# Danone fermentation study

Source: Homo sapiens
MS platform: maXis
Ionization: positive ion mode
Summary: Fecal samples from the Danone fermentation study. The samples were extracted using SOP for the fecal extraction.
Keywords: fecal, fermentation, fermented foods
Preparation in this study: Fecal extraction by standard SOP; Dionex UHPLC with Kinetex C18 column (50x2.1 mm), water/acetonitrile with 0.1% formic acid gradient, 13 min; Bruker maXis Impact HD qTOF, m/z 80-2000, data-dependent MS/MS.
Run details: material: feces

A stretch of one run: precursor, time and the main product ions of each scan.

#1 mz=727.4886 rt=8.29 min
157.1239 20
158.9653 13
188.1064 11
201.2124 14
216.9363 12
226.9498 11
233.1185 11
273.1796 16
320.8687 10
322.2158 11
337.0984 15
337.2256 12
429.2834 11
600.4264 11
717.5122 10
724.5081 13
725.4875 13
727.4810 100

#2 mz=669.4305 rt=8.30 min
87.0436 8
158.9658 2
188.0329 1
200.1231 5
226.9540 4
258.1652 2
287.1873 1
362.9337 1
430.9118 1
599.4268 6
600.4307 2
621.4225 2
646.4341 4
647.4413 1
666.7794 2
666.9521 13
667.4612 7
669.4299 100

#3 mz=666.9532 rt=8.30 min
81.0318 31
87.0447 60
89.0523 25
158.9666 25
164.9330 23
226.9472 55
258.1645 64
287.1547 20
311.2926 25
362.9261 25
599.4294 88
646.4214 64
646.9430 35
647.4408 29
661.1155 21
663.4565 21
664.4720 34
666.9519 100

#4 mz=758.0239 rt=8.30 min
81.0308 4
118.0972 5
158.9629 9
184.8889 5
216.9208 4
313.1903 4
337.1088 3
365.1374 19
366.1429 7
447.8172 5
462.8701 4
747.7574 4
754.1924 4
754.5137 4
755.5786 4
756.0360 5
756.5015 4
758.0283 100

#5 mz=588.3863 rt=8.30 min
81.0310 5
184.8866 7
204.9091 5
206.1368 6
226.9516 5
239.1751 5
252.8741 5
268.1616 5
286.9587 5
293.1997 6
368.8010 5
493.9515 6
503.3402 5
546.8312 5
554.8466 5
565.8363 5
567.5076 7
588.3840 100

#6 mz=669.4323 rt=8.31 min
87.0461 8
226.9482 2
259.1538 1
279.0595 1
287.1335 2
287.1917 3
329.1992 1
337.1047 6
599.4169 2
600.4058 2
600.4441 2
617.3934 1
646.4270 3
646.9329 2
666.7835 2
666.9523 6
667.4479 9
669.4322 100

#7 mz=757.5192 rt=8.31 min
117.0922 3
175.8683 2
184.8874 2
216.9229 3
244.1676 2
344.8698 3
354.8869 2
365.1333 21
366.1386 6
414.7730 3
488.8856 3
544.3956 2
753.5069 3
754.5109 3
755.0442 2
755.5016 3
755.5576 6
757.5189 100

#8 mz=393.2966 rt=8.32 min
81.0710 8
90.9752 10
120.9846 7
123.1194 7
133.0988 9
149.0231 100
151.0283 7
163.8728 7
167.0043 7
167.0355 16
169.0415 7
200.8612 7
226.9480 16
227.1813 10
279.1620 8
337.1034 19
346.7874 7
393.3010 62

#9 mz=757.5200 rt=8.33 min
184.8946 2
216.9232 3
226.9526 2
227.9487 1
244.1791 1
360.1284 1
365.1422 2
398.8450 1
447.2772 2
549.4315 1
591.4911 2
692.5918 2
716.5551 2
728.4103 1
746.5196 2
755.0577 2
755.5476 3
757.5222 100

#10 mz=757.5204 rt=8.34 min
115.0776 1
117.0890 3
158.9636 2
186.1218 2
215.1470 1
226.9455 2
365.1345 2
371.2462 1
447.3258 1
488.8595 1
728.5349 1
747.0262 1
755.0399 6
755.1772 1
755.2753 1
755.5482 4
755.9897 1
757.5224 100

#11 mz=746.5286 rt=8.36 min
81.0307 3
117.0915 10
175.1339 10
186.1250 7
215.1470 6
226.9516 5
233.1768 4
244.1646 6
364.2462 3
383.2637 4
525.3538 3
679.4510 4
743.5280 11
743.8518 4
744.4700 4
744.8443 100
744.9641 3

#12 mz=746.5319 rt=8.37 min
81.0322 4
117.0913 14
175.1337 9
186.1243 10
215.1468 3
273.1880 3
389.2549 3
403.2842 4
621.4258 3
725.4799 3
738.5071 4
743.1910 5
743.5271 6
743.8638 7
744.2057 6
744.5137 6
744.5904 4
744.8470 100

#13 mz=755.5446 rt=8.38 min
90.9737 40
117.0888 71
175.1272 70
226.9506 39
273.1898 79
302.2125 37
337.1047 56
362.9210 48
365.1377 55
389.2572 57
677.4408 74
719.4904 41
746.5497 37
747.5297 36
753.0895 44
753.4891 38
754.0138 36
755.5452 100

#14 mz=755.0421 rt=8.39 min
81.0333 21
117.0906 24
175.1325 28
176.1371 20
226.9545 21
271.1511 29
291.2178 28
415.2704 43
415.8240 22
438.2239 31
447.3043 26
451.1247 21
463.4169 24
737.5016 34
751.5187 53
752.5582 31
753.5157 26
755.0481 100

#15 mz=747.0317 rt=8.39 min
81.0298 5
117.0927 6
215.1463 6
744.5148 4
744.8461 76
745.1806 100
745.5156 76

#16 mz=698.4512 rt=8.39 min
87.0440 17
109.1072 6
203.1322 5
226.8775 7
226.9456 13
226.9767 5
294.9352 5
294.9615 5
337.0954 8
358.1950 6
417.2603 6
430.9213 7
437.1911 5
675.4525 7
694.7161 5
695.9830 14
696.4812 5
698.4558 100

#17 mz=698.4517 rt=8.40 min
87.0396 4
158.9613 3
200.1007 2
200.9457 2
226.9538 12
229.1384 3
252.8661 2
337.1041 3
362.9291 3
365.1316 3
430.8997 5
430.9384 3
452.9178 2
675.4453 4
695.9680 12
696.4802 15
696.6411 3
698.4564 100

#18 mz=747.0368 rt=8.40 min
81.0319 5
101.0957 3
117.0904 5
175.1319 5
215.1423 4
233.1741 3
737.5050 3
743.4993 4
743.8623 5
744.5037 4
744.8453 83
745.0804 4
745.1807 100
745.5150 83

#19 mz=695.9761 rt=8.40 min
87.0441 46
90.9815 72
158.9613 45
200.1217 81
216.9187 38
226.9514 86
257.1252 41
261.1707 45
337.1068 61
362.9196 38
446.7104 39
457.2809 42
627.9625 40
675.4291 51
692.4555 46
693.4667 54
694.0050 44
695.9827 100

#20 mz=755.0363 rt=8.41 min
157.1138 51
175.1331 77
186.1238 40
216.9212 44
226.9464 100
302.2139 47
365.1390 81
416.3265 45
503.3248 43
505.3351 48
620.9914 40
680.8751 40
699.0630 46
719.4932 48
725.4974 41
734.4910 54
751.5143 58
755.0405 94

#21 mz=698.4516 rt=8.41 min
87.0427 8
117.0905 2
200.1313 1
203.1259 1
226.9486 8
229.1381 1
258.1660 1
261.1696 1
337.1084 2
417.2477 2
430.9161 3
597.5172 1
646.4283 1
675.4491 4
676.4562 2
695.9783 15
696.4793 7
698.4520 100

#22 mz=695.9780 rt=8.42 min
87.0449 97
200.9427 20
203.1272 25
226.9478 49
242.8511 19
287.1817 19
341.1974 28
355.2496 19
539.4073 19
647.4302 20
675.4460 47
675.8657 28
676.4435 27
691.8487 21
692.4658 37
693.4669 38
693.5179 28
695.9776 100

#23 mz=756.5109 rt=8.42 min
117.0915 23
175.1328 10
200.9480 9
216.9208 20
226.9619 15
243.8190 10
302.2087 11
389.2736 10
420.8891 10
563.3788 10
682.6210 10
746.5291 11
753.8518 10
754.0417 17
754.1755 20
754.5158 23
754.8528 12
756.5086 100

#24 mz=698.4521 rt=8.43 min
81.0287 2
87.0440 11
158.9634 2
226.9526 7
229.1435 2
258.1616 2
337.1039 3
362.9278 2
365.1403 2
424.9189 2
430.9200 2
646.4285 2
675.4472 3
675.9595 5
691.4977 2
695.9728 10
696.4698 9
698.4532 100

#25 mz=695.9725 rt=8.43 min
87.0447 72
158.9653 17
184.8910 24
203.1288 20
226.9499 23
229.1418 25
252.8776 17
261.1651 18
324.9978 16
337.1050 23
420.8893 25
556.8829 20
647.4394 16
652.4557 17
675.4504 48
675.9408 18
692.4564 16
695.9716 100

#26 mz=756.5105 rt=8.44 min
115.0809 12
158.9623 8
226.9554 18
252.8723 9
293.2165 7
301.8651 8
352.8926 10
389.2493 7
420.8857 9
563.3622 11
621.4193 11
747.0467 9
750.2010 7
753.2780 14
753.5419 19
754.0224 12
754.4887 8
756.5087 100

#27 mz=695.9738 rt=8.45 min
87.0440 72
88.0455 14
198.0847 14
203.1252 13
226.9476 27
229.1447 13
258.1578 14
417.2418 16
420.8911 33
591.1680 15
594.1389 12
675.4495 63
675.9490 17
692.4738 21
692.9346 15
693.4632 20
693.4971 29
695.9716 100

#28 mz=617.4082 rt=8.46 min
83.0649 3
99.0806 4
157.1254 6
158.1302 4
198.0053 4
206.1887 4
218.9233 3
226.9436 6
264.1702 4
337.1026 4
342.9966 3
594.9044 7
595.3972 3
614.9212 4
615.4236 5
615.4484 5
615.5838 9
617.4086 100

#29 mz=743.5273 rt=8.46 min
186.1222 38
226.9527 39
233.1818 37
305.8751 100
325.2165 61
380.2531 39
438.2883 68
446.2514 37
466.8135 44
496.3320 42
545.3666 42
554.3715 57
563.3782 56
603.4116 51
621.4113 57
679.4496 65
740.4745 39
741.4819 37

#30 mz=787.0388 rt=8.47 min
158.9657 6
226.9542 6
233.1759 3
242.8213 3
243.9357 5
252.8698 5
270.9764 3
310.8367 3
388.8372 3
488.9644 4
654.9771 4
745.8415 5
749.4746 4
757.0228 4
758.0364 4
784.5591 9
785.5128 14
787.0483 100

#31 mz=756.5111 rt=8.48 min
216.9248 12
226.9503 21
244.1656 10
337.1034 12
341.9334 9
351.0974 9
365.1376 16
476.3300 10
542.9144 9
550.3909 10
554.7643 10
730.0446 11
753.8339 9
754.0349 17
754.5063 21
754.6181 9
754.8430 13
756.5106 100

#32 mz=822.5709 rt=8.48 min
99.0824 4
157.1181 4
216.9270 4
226.9529 9
325.2112 5
389.2213 4
438.7907 5
446.8047 4
515.8674 5
786.5386 9
787.0466 11
818.9163 5
819.2827 4
819.5256 4
820.3499 5
820.5684 17
820.9264 17
822.5693 100

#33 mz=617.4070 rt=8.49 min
149.1281 3
200.9508 4
216.9221 5
235.1650 3
275.0767 3
302.2232 4
305.8647 5
313.2072 4
350.2527 4
506.7210 3
544.3562 3
546.8312 3
565.3906 4
594.4050 3
599.8906 3
615.4366 8
615.5721 5
617.4089 100

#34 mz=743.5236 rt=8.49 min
87.0451 41
117.0909 100
175.1335 35
186.1244 42
215.1464 30
226.9512 34
267.1763 52
325.2256 38
380.2600 29
447.2953 36
496.3344 48
496.8270 31
516.3483 42
583.3901 48
679.4582 32
737.5059 77
741.4837 49
741.9842 50

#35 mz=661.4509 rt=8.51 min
101.0731 6
159.1361 5
184.8895 11
206.1393 5
207.1422 4
226.9516 6
233.0736 7
252.8708 8
356.6507 4
362.9262 5
419.0132 4
456.8447 4
495.2676 3
640.4037 3
658.5134 4
658.9672 9
659.4902 6
661.4501 100

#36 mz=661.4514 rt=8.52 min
87.0435 3
99.0729 4
129.9852 2
157.1205 6
184.8860 2
226.9518 4
233.1747 3
320.8632 6
338.1107 2
362.9193 3
456.8441 5
580.4872 2
619.8974 2
640.9379 2
643.0774 2
658.9722 12
659.4772 8
661.4530 100

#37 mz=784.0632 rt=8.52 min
90.9795 14
117.0929 15
184.8882 19
226.9515 20
314.2021 18
362.9199 16
422.7888 15
447.2819 16
487.3320 18
583.6802 14
669.4224 14
744.1210 16
763.8689 16
780.5157 25
781.5143 27
781.5505 17
782.5301 16
784.0655 100

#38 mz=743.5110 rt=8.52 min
184.8893 19
226.9408 23
233.1742 17
247.8283 20
286.8478 17
389.2552 20
409.2748 29
429.2881 20
467.3010 36
496.8353 21
505.3317 20
525.8466 19
679.4595 23
690.9692 19
737.4949 29
740.5093 27
741.4924 78
741.9949 100

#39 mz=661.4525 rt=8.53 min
111.1228 2
157.1210 3
158.9613 2
184.8897 3
185.8899 2
226.9504 2
252.8807 3
253.8738 2
264.1854 2
337.1046 2
340.8919 2
424.8397 2
622.9060 2
650.4671 2
658.9756 6
659.4495 2
659.4984 2
661.4533 100

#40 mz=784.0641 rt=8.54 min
117.0932 58
158.9662 55
175.1295 71
184.8920 91
213.1073 30
213.7936 30
226.9484 47
233.1730 54
302.2117 38
313.2010 33
357.2185 46
365.1257 41
389.2507 51
720.4329 30
727.9839 34
750.5778 40
764.1835 58
784.0668 100

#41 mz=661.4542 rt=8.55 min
81.0295 3
90.9762 4
157.1227 4
176.9815 2
177.1175 4
216.9232 2
233.0764 3
252.8723 4
255.1665 3
320.8376 3
337.0983 4
445.2804 3
456.8256 5
653.4451 3
657.7634 2
658.9661 5
659.5064 5
661.4517 100

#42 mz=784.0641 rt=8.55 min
117.0894 57
158.9650 61
175.1287 39
244.1715 28
255.1551 23
320.8653 33
329.1895 34
362.9245 35
365.1448 29
447.2957 37
487.3166 30
633.5518 31
737.4950 34
775.5442 29
776.0540 28
780.5123 44
781.4733 25
784.0706 100

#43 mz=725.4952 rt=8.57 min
87.0455 100
117.0916 28
175.1267 15
184.8905 25
200.1197 15
204.1616 19
213.1094 18
226.9565 23
229.1388 17
337.1039 17
621.4030 16
675.4396 25
675.9512 15
704.4731 50
704.9798 35
722.4777 15
722.5178 17
725.5036 55

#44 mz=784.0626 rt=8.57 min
115.0766 17
117.0897 42
158.9638 20
184.8907 24
215.1491 29
226.9511 24
242.9238 19
273.1873 20
337.1091 29
346.7889 18
365.1416 29
387.2337 30
487.3171 23
679.4525 19
780.3638 18
781.5989 28
782.5210 20
784.0629 100

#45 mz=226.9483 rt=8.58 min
90.9770 100
107.9648 6
142.1578 5
144.1032 4
158.9623 10
161.9718 4
168.1518 3
171.0947 6
226.9505 6

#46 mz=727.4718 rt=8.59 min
81.0312 1
87.0449 5
115.0747 1
117.0904 2
175.1323 2
184.8864 1
200.1208 1
229.1436 1
287.1889 1
389.2445 1
685.4402 1
704.4632 2
704.9768 2
705.8120 1
724.9960 10
725.4941 12
725.8260 1
727.4733 100

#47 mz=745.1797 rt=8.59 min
87.0445 2
101.0941 2
117.0888 2
286.8593 2
389.2474 2
438.2881 4
447.2966 2
505.3375 2
554.3782 3
583.3882 2
621.4171 2
679.4678 4
732.7072 2
741.9891 3
742.4943 2
743.1714 2
743.5286 8
745.1813 100

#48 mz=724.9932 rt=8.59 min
87.0436 47
99.0804 12
117.0904 12
184.8895 16
195.8116 13
229.1443 14
261.1712 17
320.8640 11
337.1077 15
544.3597 13
682.9673 12
686.4468 13
704.4788 32
704.9645 48
705.4316 11
721.4943 19
721.5360 14
724.9995 100

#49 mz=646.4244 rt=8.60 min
184.8880 12
200.1199 5
226.9522 6
264.1865 5
310.9349 5
322.2310 5
337.0999 25
365.1237 7
557.3177 6
576.8950 5
594.3917 5
621.9936 5
623.4198 7
623.9291 5
643.9705 5
644.4709 7
644.6383 6
646.4286 100

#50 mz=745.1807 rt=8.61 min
101.0952 2
115.0752 2
117.0912 2
175.1331 3
226.9498 2
305.8843 2
325.2170 2
331.2163 1
438.2841 2
563.3794 2
737.5131 2
737.8525 2
741.4964 2
741.9827 2
742.5004 1
743.1985 6
743.5303 7
745.1804 100

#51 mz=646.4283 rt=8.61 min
157.1256 6
184.8884 7
200.9531 4
232.9007 4
235.1586 4
247.1800 4
285.8187 4
337.0799 6
337.1051 15
394.7903 5
594.3922 5
623.4193 6
624.9189 4
643.3970 4
643.4252 4
643.9513 13
644.4379 14
646.4312 100

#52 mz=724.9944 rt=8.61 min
87.0445 100
117.0954 42
175.1322 26
184.8886 32
203.1301 32
233.1732 26
284.1620 31
288.1853 27
320.8610 26
417.2747 25
456.8477 24
659.4407 26
685.4360 35
704.4614 41
704.9741 69
705.9815 32
722.5185 37
724.9990 95

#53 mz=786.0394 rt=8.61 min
81.0307 12
184.8857 12
184.9860 7
185.8851 8
215.0427 9
331.2059 8
365.1387 12
389.2552 8
563.3884 9
692.7247 7
744.8473 10
783.0326 7
783.5206 10
783.5721 14
784.0607 55
784.2403 12
784.4641 8
786.0322 100

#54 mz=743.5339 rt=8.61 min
81.0316 54
99.0794 61
117.0898 65
157.1211 53
200.9511 68
226.9485 91
389.2543 79
438.2971 82
447.2921 58
467.8116 49
496.3406 98
554.3663 50
621.4193 83
679.4694 60
680.3981 48
737.5019 55
741.4960 59
743.5367 100

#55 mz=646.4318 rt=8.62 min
90.9764 2
99.0779 4
157.1251 5
158.9635 3
177.1185 2
184.8895 3
226.9480 5
235.1641 2
264.1916 3
337.1068 15
342.8687 4
353.2391 2
367.2622 2
582.7977 3
623.4231 3
643.9520 14
644.4467 9
646.4296 100

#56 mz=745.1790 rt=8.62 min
226.9496 2
305.8716 2
344.9057 2
389.2471 2
409.2712 2
467.3089 2
487.3252 2
496.3323 2
505.3361 2
554.3799 2
612.4166 2
621.4109 2
679.4620 3
741.4898 2
742.4982 2
743.1982 6
743.5300 5
745.1823 100

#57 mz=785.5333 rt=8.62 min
184.0733 4
184.8741 4
200.9507 6
226.9538 4
242.8485 4
255.1583 4
337.1039 15
365.1344 10
441.2946 4
448.8651 4
621.4258 5
744.8419 5
763.8669 6
782.4370 5
783.0320 6
783.5034 7
783.5560 5
785.5291 100

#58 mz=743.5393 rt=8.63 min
200.9553 31
226.9533 42
273.1750 22
302.2145 24
325.2117 29
380.2420 23
389.2485 30
409.2731 26
438.2885 23
467.3183 36
496.3326 22
621.4131 22
662.4547 22
701.4855 23
737.5018 52
738.5155 21
742.0063 22
743.5322 100

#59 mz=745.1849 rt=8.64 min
117.0907 3
200.9502 2
226.9493 4
267.1782 2
286.8626 2
305.8701 3
364.2496 2
389.2542 2
505.3351 2
525.3417 2
621.4227 2
679.4677 2
737.5025 2
741.9824 4
742.5028 2
743.1916 5
743.5314 7
745.1807 100

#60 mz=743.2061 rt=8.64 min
99.0792 66
157.1225 56
175.1324 73
267.1827 57
409.7644 45
438.2823 54
447.2979 78
467.3081 61
495.3283 41
554.3781 42
561.3654 44
621.4181 59
661.4575 37
679.4539 100
680.4640 38
737.4927 71
741.4918 91

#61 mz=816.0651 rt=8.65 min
81.0308 4
158.9641 6
200.9576 5
226.9462 8
244.1673 5
409.2675 4
496.3323 5
525.3499 5
612.9171 5
719.4994 5
786.0131 5
786.5375 11
787.0441 6
812.5985 6
813.0705 9
813.5886 13
814.5274 13
816.0629 100

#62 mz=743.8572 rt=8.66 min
99.0774 77
117.0905 72
226.9505 51
247.8305 68
313.1978 69
409.2682 86
438.2846 100
448.3012 79
467.3068 55
525.8556 58
554.3759 53
719.8498 55
737.5021 87
737.8616 75
738.1948 85
738.5257 71
741.4937 72
741.9819 64

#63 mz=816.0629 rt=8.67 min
99.0815 2
117.0930 4
158.9644 4
175.1315 4
186.1258 4
215.1460 3
226.9500 5
273.1699 2
389.2507 3
438.2909 3
467.3053 3
554.8752 3
745.1826 3
813.0806 5
813.5816 5
814.1049 4
814.5344 6
816.0645 100

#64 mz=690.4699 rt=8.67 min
81.0306 6
87.0616 5
117.0927 10
128.9545 5
158.9647 7
226.9283 8
226.9488 8
332.2123 4
352.9037 4
373.2034 4
420.7766 4
420.8610 5
557.2252 4
641.9353 5
670.9611 7
687.4995 5
687.9933 8
690.4745 100

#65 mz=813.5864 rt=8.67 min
184.8857 43
186.1236 53
226.9530 100
241.1955 36
337.1124 49
387.2262 35
408.7556 37
409.2646 38
429.7863 39
467.3252 42
506.3448 34
613.4214 41
795.5371 37
809.5462 42
809.5958 50
810.5950 39
811.5774 47
813.5878 51

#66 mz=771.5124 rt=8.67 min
115.0749 12
158.9630 18
184.8904 11
226.9516 45
362.9211 10
430.9078 15
498.9051 9
718.4778 13
744.8392 19
745.1754 62
745.5104 62
745.8571 8
746.5330 12
749.0063 9
767.5239 8
768.5126 10
769.8590 8
771.5157 100

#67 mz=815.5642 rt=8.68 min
117.0888 1
175.1339 1
215.1477 1
216.9227 2
226.9535 2
233.1736 2
244.1660 3
267.1745 2
305.8627 1
313.2027 2
389.2483 1
447.3000 2
525.3458 1
554.8702 1
805.0729 1
813.0856 5
813.5859 3
815.5631 100

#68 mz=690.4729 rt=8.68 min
87.0433 7
182.8956 3
184.8893 9
195.0047 4
216.9254 4
226.9569 5
236.1501 4
264.1774 4
284.8070 4
351.7697 4
352.7258 3
371.2408 4
420.8954 4
564.9296 4
681.3679 3
687.9976 7
688.4923 7
690.4732 100

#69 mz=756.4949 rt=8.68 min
87.0442 12
117.0896 4
175.0337 5
184.8903 4
200.1246 6
226.9486 5
337.1061 24
338.1068 7
352.8017 6
437.1977 4
588.8813 4
733.4938 11
734.0009 9
734.9815 5
754.0195 10
754.2053 5
754.5125 17
756.4964 100

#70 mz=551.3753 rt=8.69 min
81.0308 20
161.0210 11
184.8922 12
208.9794 10
242.8107 11
282.2744 9
297.2739 10
298.3486 30
380.7294 10
388.7296 11
418.8936 13
506.8824 11
516.2957 11
530.3448 14
530.4689 11
548.4303 10
549.3706 16
551.3694 100

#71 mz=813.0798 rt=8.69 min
115.0762 47
117.0946 27
147.1217 25
175.1327 24
200.9511 29
226.9522 79
291.1732 23
303.2154 29
418.2883 24
467.3093 25
582.8827 24
621.4249 24
777.5269 32
779.5073 33
805.0747 43
809.5684 29
810.6138 31
813.0731 100

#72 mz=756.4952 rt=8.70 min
87.0445 5
158.9642 1
200.1194 4
229.1390 2
299.1525 1
337.1098 13
338.1066 1
383.9539 1
710.4891 1
727.4736 1
733.4884 5
733.9739 2
753.9351 1
754.0135 12
754.1914 4
754.5178 11
754.8471 5
756.4938 100

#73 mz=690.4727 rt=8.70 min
216.9272 3
226.9496 7
235.1684 2
252.8718 2
284.8150 3
327.8290 3
336.9222 2
354.2529 2
377.2675 2
420.8908 3
513.8825 2
603.4586 2
669.4929 2
687.4916 4
687.5574 3
687.9977 6
688.4916 3
690.4712 100

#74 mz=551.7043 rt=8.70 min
87.0450 5
90.9786 10
117.0917 5
132.9853 4
158.9607 5
245.1701 5
264.9303 4
278.8785 5
282.2521 5
297.2870 5
331.1494 8
548.6384 5
549.2863 6
549.4099 5
549.6700 9
549.8829 6
550.0544 5
551.7059 100
